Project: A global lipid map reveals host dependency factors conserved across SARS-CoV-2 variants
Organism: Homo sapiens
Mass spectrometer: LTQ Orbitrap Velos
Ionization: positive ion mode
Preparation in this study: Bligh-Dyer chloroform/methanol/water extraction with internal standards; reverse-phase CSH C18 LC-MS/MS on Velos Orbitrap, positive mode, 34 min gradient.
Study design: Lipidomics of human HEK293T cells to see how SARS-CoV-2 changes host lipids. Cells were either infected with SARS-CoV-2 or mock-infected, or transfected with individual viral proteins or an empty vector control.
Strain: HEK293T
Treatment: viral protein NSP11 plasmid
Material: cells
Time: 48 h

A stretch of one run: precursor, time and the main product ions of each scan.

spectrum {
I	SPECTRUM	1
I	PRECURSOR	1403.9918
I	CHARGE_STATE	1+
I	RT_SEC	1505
m/z,abundance
1385.542,41
1357.959,9
1314.094,13
1085.380,20
869.195,23
855.457,31
841.891,25
827.281,100
824.371,21
803.502,38
801.589,38
597.142,20
577.628,85
484.150,42
}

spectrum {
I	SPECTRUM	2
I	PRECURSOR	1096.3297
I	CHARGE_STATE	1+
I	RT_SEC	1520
m/z,abundance
1080.298,97
1078.926,100
1040.241,49
1038.878,33
1037.789,72
1029.776,41
1028.699,31
1014.726,78
1009.051,30
908.940,58
894.904,42
787.356,28
695.590,31
573.412,27
}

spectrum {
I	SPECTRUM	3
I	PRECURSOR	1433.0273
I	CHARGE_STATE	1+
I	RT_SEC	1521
m/z,abundance
1364.682,41
883.658,72
872.485,73
868.502,40
867.639,40
858.614,69
857.280,93
854.795,44
844.559,71
843.508,61
841.844,46
826.738,41
561.432,100
470.463,41
}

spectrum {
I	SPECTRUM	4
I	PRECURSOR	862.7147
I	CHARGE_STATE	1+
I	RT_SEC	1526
m/z,abundance
862.717,100
185.078,3
184.074,16
95.967,2
95.862,1
95.856,4
}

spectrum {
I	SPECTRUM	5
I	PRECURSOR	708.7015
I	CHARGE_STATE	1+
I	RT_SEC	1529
m/z,abundance
691.514,19
690.682,22
689.809,4
663.437,4
650.502,23
633.447,6
632.581,100
618.545,15
592.487,10
536.427,5
472.951,8
356.175,3
338.313,6
153.055,9
}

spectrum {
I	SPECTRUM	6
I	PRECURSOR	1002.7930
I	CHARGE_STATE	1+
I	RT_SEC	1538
m/z,abundance
1002.799,100
985.699,10
984.834,50
983.883,49
972.467,6
920.794,6
819.865,11
766.615,15
764.692,8
738.673,30
657.847,14
605.573,6
504.499,7
476.401,6
}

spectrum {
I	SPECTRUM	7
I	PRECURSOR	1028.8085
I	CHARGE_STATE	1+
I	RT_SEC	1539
m/z,abundance
1010.985,10
1010.306,10
998.973,14
983.135,7
969.823,33
968.797,27
946.814,14
845.843,20
844.723,5
764.595,100
746.557,19
683.767,7
522.344,13
504.406,32
}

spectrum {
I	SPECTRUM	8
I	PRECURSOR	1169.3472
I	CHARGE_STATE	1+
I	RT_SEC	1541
m/z,abundance
1153.807,34
1152.918,63
1111.895,37
1110.926,35
1109.999,65
1101.863,94
1087.821,46
1053.755,36
1052.983,85
1025.676,100
1024.618,35
940.002,44
804.611,71
744.775,59
}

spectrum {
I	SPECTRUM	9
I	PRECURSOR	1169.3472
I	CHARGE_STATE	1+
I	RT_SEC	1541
m/z,abundance
1152.134,60
1151.111,100
1150.412,29
1110.021,30
1109.060,38
1101.007,35
1087.053,28
1053.709,27
1052.821,33
1051.801,81
1050.875,51
1025.913,44
1024.754,91
913.660,38
}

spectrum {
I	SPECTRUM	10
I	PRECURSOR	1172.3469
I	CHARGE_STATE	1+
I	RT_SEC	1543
m/z,abundance
1154.675,45
1153.952,100
1142.817,23
1112.229,24
1089.945,31
1087.231,23
1069.443,17
1040.291,16
1037.659,16
1033.919,24
937.620,16
833.914,24
794.307,14
737.732,15
}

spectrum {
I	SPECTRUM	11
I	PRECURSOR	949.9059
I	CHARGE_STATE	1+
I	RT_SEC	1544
m/z,abundance
949.906,2
606.605,37
605.602,57
400.364,29
399.360,100
339.310,4
338.307,17
268.301,8
132.066,2
}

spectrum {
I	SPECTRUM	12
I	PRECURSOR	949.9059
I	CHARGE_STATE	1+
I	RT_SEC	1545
m/z,abundance
606.387,33
605.738,81
399.681,100
}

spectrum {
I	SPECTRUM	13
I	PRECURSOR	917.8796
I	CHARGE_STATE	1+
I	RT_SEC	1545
m/z,abundance
917.881,32
618.598,2
605.602,42
367.334,100
338.307,10
268.301,5
}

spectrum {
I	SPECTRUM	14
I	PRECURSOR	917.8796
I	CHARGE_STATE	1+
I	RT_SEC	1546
m/z,abundance
899.847,14
618.593,2
605.890,100
}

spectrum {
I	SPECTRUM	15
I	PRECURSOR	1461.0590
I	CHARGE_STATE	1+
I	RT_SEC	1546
m/z,abundance
913.566,17
899.541,22
886.563,100
885.605,66
872.580,75
871.418,63
868.504,79
867.391,53
858.433,19
854.456,37
853.474,40
841.713,23
590.601,17
589.469,20
}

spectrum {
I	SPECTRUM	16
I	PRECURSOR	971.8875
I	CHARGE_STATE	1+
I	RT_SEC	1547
m/z,abundance
954.987,3
953.933,4
940.971,46
939.987,100
895.998,3
841.010,4
634.718,2
}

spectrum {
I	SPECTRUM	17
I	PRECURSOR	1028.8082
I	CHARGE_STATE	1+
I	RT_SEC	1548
m/z,abundance
1010.874,87
998.792,58
996.808,59
995.829,58
982.727,33
969.770,28
960.583,30
946.792,45
845.717,24
792.624,39
764.554,100
746.591,25
744.469,22
504.419,31
}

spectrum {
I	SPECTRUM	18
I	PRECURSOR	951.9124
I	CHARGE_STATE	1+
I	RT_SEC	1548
m/z,abundance
951.918,8
607.608,67
606.605,66
605.602,20
401.367,36
400.364,100
399.360,79
340.314,5
339.311,14
338.307,14
269.305,6
268.302,8
184.074,2
132.066,3
}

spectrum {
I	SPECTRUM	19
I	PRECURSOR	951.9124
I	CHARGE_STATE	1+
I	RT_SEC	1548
m/z,abundance
933.831,4
607.615,97
606.638,100
605.659,30
401.370,25
400.382,69
399.397,53
269.275,2
268.292,3
}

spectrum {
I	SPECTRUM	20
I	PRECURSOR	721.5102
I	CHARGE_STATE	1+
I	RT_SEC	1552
m/z,abundance
643.923,7
514.897,7
486.144,7
397.275,10
339.031,7
324.005,10
243.104,6
190.050,6
185.078,12
184.074,100
181.140,8
141.877,6
134.018,6
113.924,6
}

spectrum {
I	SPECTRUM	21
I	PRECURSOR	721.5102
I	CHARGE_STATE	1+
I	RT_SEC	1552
m/z,abundance
703.717,76
702.744,65
685.884,18
663.541,51
639.795,27
597.585,31
595.445,19
580.702,24
465.329,36
464.538,20
437.331,28
397.319,66
364.357,23
184.046,100
}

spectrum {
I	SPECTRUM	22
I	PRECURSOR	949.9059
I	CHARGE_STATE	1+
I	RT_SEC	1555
m/z,abundance
949.909,4
890.675,4
766.681,9
744.700,5
605.602,72
399.361,100
338.307,15
268.302,7
146.983,13
}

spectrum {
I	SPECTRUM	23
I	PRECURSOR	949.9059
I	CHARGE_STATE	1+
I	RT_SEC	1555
m/z,abundance
890.674,23
889.771,4
766.667,5
605.869,100
399.489,57
}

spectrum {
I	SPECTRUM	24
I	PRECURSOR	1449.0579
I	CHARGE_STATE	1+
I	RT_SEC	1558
m/z,abundance
900.582,49
899.561,50
882.357,26
874.546,73
873.506,84
872.591,100
871.598,73
856.583,45
855.549,38
854.557,71
853.520,42
848.831,23
845.406,34
576.684,20
}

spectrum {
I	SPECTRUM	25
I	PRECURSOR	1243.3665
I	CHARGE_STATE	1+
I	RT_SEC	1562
m/z,abundance
1227.163,64
1226.035,70
1225.002,28
1187.156,60
1163.174,24
962.297,18
924.800,24
923.699,100
922.874,32
905.508,38
897.024,23
896.366,32
894.975,17
761.627,22
}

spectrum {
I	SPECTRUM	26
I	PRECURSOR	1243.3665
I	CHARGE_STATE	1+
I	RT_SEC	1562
m/z,abundance
1226.065,73
1225.045,100
1207.008,11
1187.205,12
1184.403,10
1183.713,25
1175.459,12
923.832,41
922.832,56
905.462,18
904.495,61
903.638,21
864.011,11
645.537,11
}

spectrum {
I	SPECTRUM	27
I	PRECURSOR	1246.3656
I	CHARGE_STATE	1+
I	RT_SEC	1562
m/z,abundance
1246.374,69
1227.902,15
1178.568,26
1162.063,19
1150.010,15
1133.783,59
1129.114,28
966.184,16
948.792,9
897.802,100
896.774,28
838.814,48
837.776,50
497.426,24
}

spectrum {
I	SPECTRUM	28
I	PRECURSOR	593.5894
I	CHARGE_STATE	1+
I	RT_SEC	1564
m/z,abundance
593.597,28
353.387,51
337.383,33
310.203,23
309.287,88
297.290,27
281.103,100
263.241,38
225.210,47
197.191,22
169.100,45
155.020,28
141.091,40
127.063,23
}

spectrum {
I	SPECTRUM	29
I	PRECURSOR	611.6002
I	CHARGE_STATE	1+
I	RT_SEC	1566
m/z,abundance
611.608,100
594.609,23
593.503,80
576.457,23
553.509,32
529.076,21
471.198,14
357.081,19
356.093,62
355.058,69
330.344,27
311.325,16
284.308,33
283.154,25
}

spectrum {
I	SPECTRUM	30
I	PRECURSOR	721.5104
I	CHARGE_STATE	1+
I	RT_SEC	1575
m/z,abundance
703.664,45
702.701,41
663.572,51
661.575,38
638.878,22
623.604,24
597.579,25
595.493,60
581.415,44
465.348,28
438.339,27
437.189,47
397.285,25
184.111,100
}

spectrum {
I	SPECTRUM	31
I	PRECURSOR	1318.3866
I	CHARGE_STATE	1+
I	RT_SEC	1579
m/z,abundance
1300.974,54
1282.074,69
1279.196,45
1274.953,30
1269.549,68
1261.711,36
1227.951,100
1210.992,22
1066.197,29
1062.276,20
958.938,25
940.941,31
867.024,46
715.717,27
}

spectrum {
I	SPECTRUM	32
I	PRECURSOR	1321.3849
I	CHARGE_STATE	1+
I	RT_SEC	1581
m/z,abundance
1292.050,48
1278.965,100
1269.708,69
1266.254,45
1029.313,33
657.586,60
542.396,80
442.308,44
}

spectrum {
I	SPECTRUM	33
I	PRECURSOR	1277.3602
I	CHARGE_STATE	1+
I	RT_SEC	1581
m/z,abundance
1244.858,27
505.204,22
504.207,31
503.062,35
431.183,46
430.190,37
429.126,53
414.982,23
357.117,33
356.159,54
355.067,100
343.025,25
341.071,32
281.117,29
}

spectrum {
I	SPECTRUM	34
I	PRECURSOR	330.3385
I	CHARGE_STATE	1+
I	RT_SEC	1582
m/z,abundance
330.342,99
313.268,65
287.339,14
272.007,14
270.274,36
268.249,29
263.157,20
254.030,100
234.812,10
228.128,16
198.247,32
123.146,9
87.001,29
77.066,17
}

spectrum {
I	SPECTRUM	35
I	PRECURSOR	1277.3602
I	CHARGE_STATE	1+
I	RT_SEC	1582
m/z,abundance
1259.987,40
1015.792,14
578.074,17
504.045,41
503.112,33
430.046,34
429.031,89
356.011,62
355.054,100
342.012,27
340.973,38
282.067,16
280.996,71
267.013,15
}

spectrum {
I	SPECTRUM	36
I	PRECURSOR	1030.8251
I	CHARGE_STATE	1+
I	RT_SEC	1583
m/z,abundance
1030.836,100
1013.903,5
1012.902,15
1012.024,3
989.754,3
984.781,4
970.634,3
962.836,14
948.785,15
948.108,6
775.557,4
766.653,11
762.602,3
470.392,6
}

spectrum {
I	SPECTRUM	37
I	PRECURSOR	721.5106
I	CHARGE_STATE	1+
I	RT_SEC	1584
m/z,abundance
703.564,80
702.655,34
692.549,15
661.306,19
638.822,14
597.562,13
595.481,47
581.539,19
437.188,43
397.211,38
365.403,13
364.430,18
185.080,28
184.024,100
}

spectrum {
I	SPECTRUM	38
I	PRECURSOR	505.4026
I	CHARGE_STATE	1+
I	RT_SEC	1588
m/z,abundance
496.958,18
488.989,11
488.345,53
487.477,100
469.445,14
463.393,18
461.336,14
447.358,29
445.247,18
437.292,33
423.301,12
377.417,12
299.269,11
253.173,29
}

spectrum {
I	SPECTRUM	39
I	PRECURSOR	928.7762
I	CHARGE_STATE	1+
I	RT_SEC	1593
m/z,abundance
911.796,43
910.688,100
868.556,15
796.630,11
690.635,14
672.664,11
646.631,15
645.598,23
644.713,24
643.696,26
627.646,13
617.456,10
496.402,17
478.551,10
}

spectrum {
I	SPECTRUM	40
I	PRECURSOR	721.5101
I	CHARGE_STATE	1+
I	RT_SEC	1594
m/z,abundance
703.668,54
702.830,48
685.423,14
663.565,57
653.646,10
639.120,30
597.494,24
581.555,28
579.429,11
549.530,14
437.317,14
397.386,20
363.330,10
184.107,100
}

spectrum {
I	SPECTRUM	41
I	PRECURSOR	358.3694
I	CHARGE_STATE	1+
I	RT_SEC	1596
m/z,abundance
341.131,9
340.315,100
339.353,40
323.179,2
315.684,5
285.268,3
212.199,3
184.188,2
106.142,5
88.115,7
}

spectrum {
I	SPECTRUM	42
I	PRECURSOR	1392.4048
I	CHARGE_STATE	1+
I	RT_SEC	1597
m/z,abundance
1374.738,41
1338.039,61
1335.035,47
957.834,13
931.744,100
901.569,15
772.308,43
753.672,26
}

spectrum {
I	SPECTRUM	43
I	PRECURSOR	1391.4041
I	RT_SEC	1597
m/z,abundance
1389.774,42
1374.214,100
1358.886,36
1343.922,73
1331.948,55
1329.249,19
1317.664,55
1195.076,24
1107.115,28
931.849,88
900.642,51
845.833,22
799.292,36
782.267,39
}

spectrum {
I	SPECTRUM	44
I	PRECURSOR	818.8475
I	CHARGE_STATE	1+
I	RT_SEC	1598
m/z,abundance
605.605,18
552.306,41
551.641,100
}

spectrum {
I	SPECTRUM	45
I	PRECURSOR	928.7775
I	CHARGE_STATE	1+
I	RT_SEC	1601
m/z,abundance
911.625,25
910.620,100
869.720,23
868.801,20
690.543,15
671.604,37
664.491,43
646.511,19
645.482,32
644.472,18
643.576,30
589.462,18
504.352,14
496.340,13
}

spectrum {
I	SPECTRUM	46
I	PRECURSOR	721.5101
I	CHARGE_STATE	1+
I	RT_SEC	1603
m/z,abundance
704.498,12
703.790,89
702.808,100
663.736,67
661.709,93
661.051,30
611.449,12
597.646,15
437.290,32
396.991,50
352.351,16
342.403,25
185.190,12
184.093,84
}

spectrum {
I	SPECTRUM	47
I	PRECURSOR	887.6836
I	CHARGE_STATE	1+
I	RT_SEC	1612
m/z,abundance
871.802,21
857.712,34
856.731,100
855.786,27
854.713,53
702.661,38
}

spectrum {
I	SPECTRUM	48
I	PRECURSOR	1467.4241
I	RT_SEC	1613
m/z,abundance
1450.068,23
1440.338,11
1407.817,28
1213.953,14
1191.856,28
1187.965,11
902.448,9
901.486,16
877.636,17
875.570,100
866.715,13
863.718,21
670.598,15
631.703,9
}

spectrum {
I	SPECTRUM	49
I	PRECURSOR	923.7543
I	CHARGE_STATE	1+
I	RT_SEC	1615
m/z,abundance
906.896,18
905.924,34
880.722,20
865.640,33
864.668,100
863.544,25
740.733,20
671.540,29
667.568,18
641.514,50
625.547,15
595.543,31
579.580,25
399.447,34
}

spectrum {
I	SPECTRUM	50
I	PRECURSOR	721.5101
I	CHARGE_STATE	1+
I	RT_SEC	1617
m/z,abundance
704.801,19
703.799,100
702.784,27
663.466,29
661.724,23
639.330,40
623.621,37
581.438,20
437.233,29
397.324,32
365.258,31
364.196,27
185.003,22
184.010,65
}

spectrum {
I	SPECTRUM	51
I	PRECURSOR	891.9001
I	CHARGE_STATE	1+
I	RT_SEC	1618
m/z,abundance
891.903,4
605.602,75
341.354,100
338.307,13
268.301,7
}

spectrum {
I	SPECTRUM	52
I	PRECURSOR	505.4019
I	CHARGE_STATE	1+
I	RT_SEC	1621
m/z,abundance
488.566,48
487.426,100
486.460,11
447.421,31
445.385,18
437.011,13
424.157,11
423.202,21
379.324,13
378.382,11
356.103,12
341.142,10
253.019,54
207.220,11
}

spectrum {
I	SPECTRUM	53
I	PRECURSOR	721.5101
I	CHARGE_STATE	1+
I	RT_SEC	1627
m/z,abundance
703.727,50
702.764,33
663.538,73
661.249,23
639.276,34
597.565,21
595.583,17
576.613,17
465.377,19
437.281,45
397.394,38
366.436,24
185.062,22
184.029,100
}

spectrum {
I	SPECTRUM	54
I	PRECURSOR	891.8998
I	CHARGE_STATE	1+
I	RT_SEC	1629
m/z,abundance
891.901,5
605.602,77
341.355,100
338.308,13
268.302,6
}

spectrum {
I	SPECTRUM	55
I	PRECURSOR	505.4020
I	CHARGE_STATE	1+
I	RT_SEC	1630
m/z,abundance
488.480,29
487.524,100
486.690,19
469.420,17
447.307,24
445.115,33
437.193,22
433.150,15
423.464,27
420.255,19
346.933,15
321.062,16
267.147,20
253.092,70
}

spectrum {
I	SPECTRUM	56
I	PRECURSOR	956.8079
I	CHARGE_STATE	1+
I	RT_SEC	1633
m/z,abundance
939.253,25
938.436,31
898.953,13
842.839,16
773.741,24
718.610,100
700.674,19
672.722,27
671.881,12
658.547,65
657.511,81
589.534,11
496.408,46
478.535,44
}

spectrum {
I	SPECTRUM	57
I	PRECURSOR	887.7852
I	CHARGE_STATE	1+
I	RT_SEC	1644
m/z,abundance
882.273,15
855.433,14
824.663,14
799.084,14
605.518,23
559.932,14
509.879,23
358.356,17
324.187,15
281.033,16
249.963,14
185.077,16
184.074,100
178.125,14
}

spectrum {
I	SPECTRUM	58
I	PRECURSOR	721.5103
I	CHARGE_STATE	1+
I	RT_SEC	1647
m/z,abundance
704.579,19
703.794,82
702.682,30
663.522,38
661.752,28
660.867,32
635.893,19
623.572,20
580.632,31
437.050,21
397.382,50
382.413,68
365.426,54
184.125,100
}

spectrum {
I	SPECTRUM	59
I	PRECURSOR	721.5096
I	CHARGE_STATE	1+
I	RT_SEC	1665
m/z,abundance
704.699,30
703.873,97
702.932,34
663.340,84
661.810,32
660.746,28
639.373,40
636.027,20
634.844,23
601.564,22
440.480,20
397.436,17
365.399,17
184.027,100
}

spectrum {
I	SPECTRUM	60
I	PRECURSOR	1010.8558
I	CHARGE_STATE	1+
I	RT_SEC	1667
m/z,abundance
993.148,21
992.209,9
952.982,12
952.106,9
950.788,20
922.927,7
827.858,20
772.542,7
746.583,100
728.693,28
727.636,8
703.584,8
522.435,11
504.264,45
}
